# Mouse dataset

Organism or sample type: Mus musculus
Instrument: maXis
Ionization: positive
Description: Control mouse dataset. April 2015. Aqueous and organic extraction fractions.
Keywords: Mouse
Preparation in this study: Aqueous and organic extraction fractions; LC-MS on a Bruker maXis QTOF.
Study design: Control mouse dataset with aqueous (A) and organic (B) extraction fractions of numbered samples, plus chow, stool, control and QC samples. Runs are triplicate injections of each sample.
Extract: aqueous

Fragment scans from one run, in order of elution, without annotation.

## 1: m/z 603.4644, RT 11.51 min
{"peak_list": {"319.1976": 4, "321.2076": 65, "322.2099": 9, "323.2101": 8, "337.2022": 11, "339.2192": 100, "340.2231": 9, "357.2314": 30, "358.2369": 7, "543.3597": 8}}

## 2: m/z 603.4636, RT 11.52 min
{"peak_list": {"321.2083": 72, "322.2125": 17, "337.2050": 6, "339.2190": 100, "340.2224": 16, "341.2281": 7, "357.2313": 27, "543.3662": 7, "544.3307": 6, "603.4720": 6}}

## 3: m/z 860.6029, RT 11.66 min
{"peak_list": {"123.1181": 26, "146.9797": 42, "184.0720": 100, "603.5303": 50, "604.5329": 25, "677.5435": 35, "678.5433": 38, "801.5327": 41, "802.4941": 27, "860.6045": 57}}

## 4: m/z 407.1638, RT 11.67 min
{"peak_list": {"117.0748": 17, "125.0006": 31, "170.9876": 18, "184.0720": 100, "185.0735": 14, "264.2640": 20, "321.2074": 29, "337.2059": 19, "339.2154": 58, "340.2151": 18}}

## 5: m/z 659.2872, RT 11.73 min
{"peak_list": {"124.0474": 5, "184.0713": 7, "204.0836": 6, "261.0738": 6, "265.2646": 5, "274.0919": 7, "282.2942": 5, "302.1464": 6, "339.2162": 6, "659.2840": 100}}

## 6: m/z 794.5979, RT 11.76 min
{"peak_list": {"146.9806": 15, "184.0726": 100, "185.0755": 17, "186.0754": 6, "589.5450": 5, "606.5507": 11, "655.5482": 6, "735.5275": 12, "736.5232": 6, "794.5990": 18}}

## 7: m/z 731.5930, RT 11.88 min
{"peak_list": {"124.9997": 3, "184.0728": 100, "185.0774": 8, "313.2719": 5, "339.2889": 26, "340.2921": 10, "392.2887": 3, "589.5477": 2, "591.5335": 3, "591.5681": 3}}

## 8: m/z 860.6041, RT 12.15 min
{"peak_list": {"146.9811": 52, "184.0722": 100, "603.5285": 37, "655.5713": 21, "677.5471": 36, "678.5422": 26, "679.5425": 38, "801.5261": 31, "803.5208": 53, "860.6075": 65}}

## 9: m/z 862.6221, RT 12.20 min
{"peak_list": {"146.9814": 20, "184.0725": 100, "603.5300": 28, "655.5695": 14, "677.5399": 15, "678.5333": 17, "679.5515": 14, "802.5469": 13, "860.6031": 34, "862.6188": 40}}

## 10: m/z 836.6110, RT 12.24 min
{"peak_list": {"125.0001": 5, "146.9813": 21, "184.0723": 100, "651.5273": 6, "653.5481": 9, "654.5477": 6, "775.5200": 5, "777.5428": 9, "834.5944": 8, "836.6114": 15}}

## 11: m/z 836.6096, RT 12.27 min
{"peak_list": {"146.9818": 13, "184.0731": 100, "631.5634": 5, "650.5845": 5, "653.5424": 11, "654.5496": 5, "774.5740": 6, "777.5361": 7, "834.5919": 6, "836.6099": 12}}

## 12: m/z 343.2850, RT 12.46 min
{"peak_list": {"124.9996": 23, "145.1610": 2, "166.0573": 5, "184.0721": 100, "185.0746": 6, "194.9978": 3, "256.2605": 7, "264.2673": 62, "265.2693": 13, "266.2721": 5}}

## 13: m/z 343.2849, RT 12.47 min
{"peak_list": {"95.0737": 3, "98.9848": 3, "107.0853": 3, "124.9994": 20, "166.0593": 3, "184.0724": 100, "185.0761": 6, "264.2674": 65, "265.2697": 13, "341.2650": 3}}

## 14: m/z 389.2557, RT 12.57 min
{"peak_list": {"162.9478": 100, "180.9571": 47, "184.0736": 22, "222.0158": 23, "240.0321": 37, "264.2692": 40, "362.2585": 43, "371.2605": 31, "371.7621": 26, "380.2714": 39}}

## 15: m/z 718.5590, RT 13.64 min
{"peak_list": {"184.0728": 100, "185.0762": 10, "239.2376": 3, "263.2386": 3, "265.2516": 4, "575.5034": 20, "576.5060": 10, "577.5175": 27, "578.5221": 14, "579.5245": 4}}

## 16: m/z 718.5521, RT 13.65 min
{"peak_list": {"95.0842": 6, "125.0008": 6, "184.0728": 100, "185.0767": 5, "339.2896": 5, "575.5046": 16, "576.5083": 12, "577.5189": 44, "578.5215": 20, "579.5269": 6}}

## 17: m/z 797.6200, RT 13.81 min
{"peak_list": {"184.0731": 100, "185.0764": 12, "267.2701": 3, "653.5488": 17, "654.5563": 12, "655.5577": 3, "794.6110": 4, "795.6061": 3, "797.6135": 3, "797.6276": 4}}

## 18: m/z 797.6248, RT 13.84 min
{"peak_list": {"124.9975": 2, "149.1350": 2, "184.0729": 100, "185.0773": 5, "653.5472": 11, "654.5526": 10, "655.5540": 7, "656.5673": 2, "795.5998": 3, "795.6199": 4}}

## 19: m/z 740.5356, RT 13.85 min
{"peak_list": {"109.1038": 5, "184.0722": 62, "186.0784": 6, "265.2517": 7, "306.2703": 6, "361.2774": 15, "599.4917": 9, "601.5162": 17, "602.5243": 8, "603.5347": 100}}

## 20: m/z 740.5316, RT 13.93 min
{"peak_list": {"107.0860": 6, "123.1192": 8, "184.0732": 65, "186.0765": 10, "263.2373": 9, "306.2796": 7, "601.5215": 21, "602.5289": 6, "603.5336": 100, "604.5419": 8}}

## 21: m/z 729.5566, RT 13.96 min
{"peak_list": {"107.0828": 7, "124.9992": 10, "184.0730": 100, "337.2743": 24, "338.2812": 9, "339.2880": 31, "363.2876": 8, "364.2906": 8, "390.2790": 10, "587.5381": 10}}

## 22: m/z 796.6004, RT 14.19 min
{"peak_list": {"175.1503": 3, "184.0730": 100, "185.0726": 4, "203.1777": 4, "358.3061": 4, "652.5104": 7, "652.5500": 7, "653.5485": 11, "655.5618": 29, "656.5661": 16}}

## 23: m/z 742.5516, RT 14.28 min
{"peak_list": {"109.1030": 4, "184.0730": 100, "185.0767": 5, "263.2332": 4, "337.2686": 4, "601.5188": 10, "602.5226": 5, "603.5309": 48, "604.5347": 15, "605.5507": 8}}

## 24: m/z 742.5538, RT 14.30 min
{"peak_list": {"109.0991": 5, "133.1007": 4, "184.0725": 100, "263.2407": 6, "265.2501": 6, "601.5239": 8, "603.5342": 61, "604.5391": 22, "605.5468": 21, "742.5579": 5}}

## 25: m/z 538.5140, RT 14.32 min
{"peak_list": {"252.2656": 18, "254.2851": 8, "256.2684": 12, "263.3007": 8, "263.9340": 9, "264.2680": 100, "265.2728": 45, "282.2742": 42, "310.3133": 14, "522.5378": 14}}

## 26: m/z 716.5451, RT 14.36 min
{"peak_list": {"167.0370": 12, "184.0729": 100, "239.2358": 20, "240.2351": 12, "339.3009": 13, "575.5018": 30, "577.5188": 33, "578.5195": 19, "578.5972": 18, "579.5209": 14}}

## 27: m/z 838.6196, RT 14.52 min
{"peak_list": {"104.1062": 9, "118.0719": 6, "184.0725": 100, "185.0715": 6, "367.2624": 7, "478.3266": 7, "504.3479": 6, "653.5267": 11, "696.4026": 7, "838.6210": 11}}

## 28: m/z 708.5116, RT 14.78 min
{"peak_list": {"439.2046": 23, "495.2672": 59, "496.2641": 27, "551.3297": 100, "552.3312": 37, "607.3906": 68, "608.3937": 38, "663.4512": 88, "664.4562": 52, "665.4587": 12}}

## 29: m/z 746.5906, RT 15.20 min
{"peak_list": {"55.9525": 6, "111.0812": 6, "124.9988": 9, "165.1647": 6, "184.0721": 100, "341.3008": 11, "603.5392": 18, "604.5492": 7, "605.5519": 41, "606.5518": 34}}

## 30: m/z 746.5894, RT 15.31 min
{"peak_list": {"147.1221": 5, "184.0728": 100, "185.0766": 10, "194.9982": 5, "265.2452": 5, "309.2979": 6, "340.3116": 6, "603.5403": 11, "605.5513": 15, "606.5668": 8}}

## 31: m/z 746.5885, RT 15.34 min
{"peak_list": {"111.1172": 7, "184.0718": 100, "185.0795": 15, "271.2400": 7, "364.2603": 7, "603.5407": 26, "604.5532": 13, "605.5549": 47, "606.5618": 14, "746.5920": 10}}

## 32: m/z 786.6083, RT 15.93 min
{"peak_list": {"98.9867": 12, "184.0741": 100, "185.0879": 10, "314.1506": 10, "507.9893": 10, "527.3054": 10, "578.5214": 10, "599.4930": 10, "747.4946": 11, "786.6172": 11}}

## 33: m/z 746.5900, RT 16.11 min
{"peak_list": {"96.0873": 7, "184.0726": 100, "185.0788": 9, "188.9999": 7, "308.2980": 10, "603.5377": 18, "604.5474": 12, "605.5464": 53, "606.5560": 14, "621.4799": 8}}

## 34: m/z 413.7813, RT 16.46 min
{"peak_list": {"136.9301": 40, "163.0144": 50, "192.9562": 38, "319.1946": 69, "321.2090": 69, "323.2222": 39, "337.2022": 100, "338.2016": 38, "339.2189": 100, "357.2337": 39}}

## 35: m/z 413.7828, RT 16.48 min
{"peak_list": {"124.9974": 36, "136.9300": 70, "163.0153": 45, "180.9569": 37, "184.0705": 38, "319.1920": 45, "321.2111": 91, "337.2040": 91, "339.2190": 100, "341.2337": 42}}

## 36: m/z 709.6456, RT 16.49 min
{"peak_list": {"106.0513": 20, "129.1021": 100, "213.0842": 28, "215.1367": 21, "217.0811": 18, "226.1164": 45, "240.1332": 25, "244.1276": 16, "313.1867": 17, "344.1261": 19}}

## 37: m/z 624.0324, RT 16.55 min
{"peak_list": {"331.9530": 3, "393.9684": 3, "415.9698": 3, "455.9845": 3, "475.9943": 3, "477.9885": 4, "540.0041": 12, "558.0157": 5, "622.0297": 100, "624.0355": 4}}

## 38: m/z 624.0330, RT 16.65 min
{"peak_list": {"289.9420": 2, "393.9674": 2, "455.9863": 3, "475.9913": 3, "477.9882": 5, "540.0058": 14, "541.0071": 2, "558.0160": 5, "622.0287": 100, "624.0323": 3}}

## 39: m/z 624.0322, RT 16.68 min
{"peak_list": {"331.9537": 2, "393.9700": 4, "413.9750": 2, "455.9897": 3, "477.9885": 6, "540.0055": 12, "558.0148": 4, "622.0293": 100, "624.0341": 3}}

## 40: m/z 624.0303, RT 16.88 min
{"peak_list": {"393.9706": 3, "455.9883": 3, "475.9915": 3, "477.9884": 5, "540.0050": 13, "541.0063": 2, "558.0133": 4, "622.0289": 100, "624.0295": 3}}

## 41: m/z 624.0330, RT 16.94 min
{"peak_list": {"393.9694": 3, "413.9747": 2, "415.9672": 2, "455.9869": 3, "475.9937": 3, "477.9871": 5, "540.0053": 14, "558.0153": 4, "622.0286": 100, "624.0317": 3}}
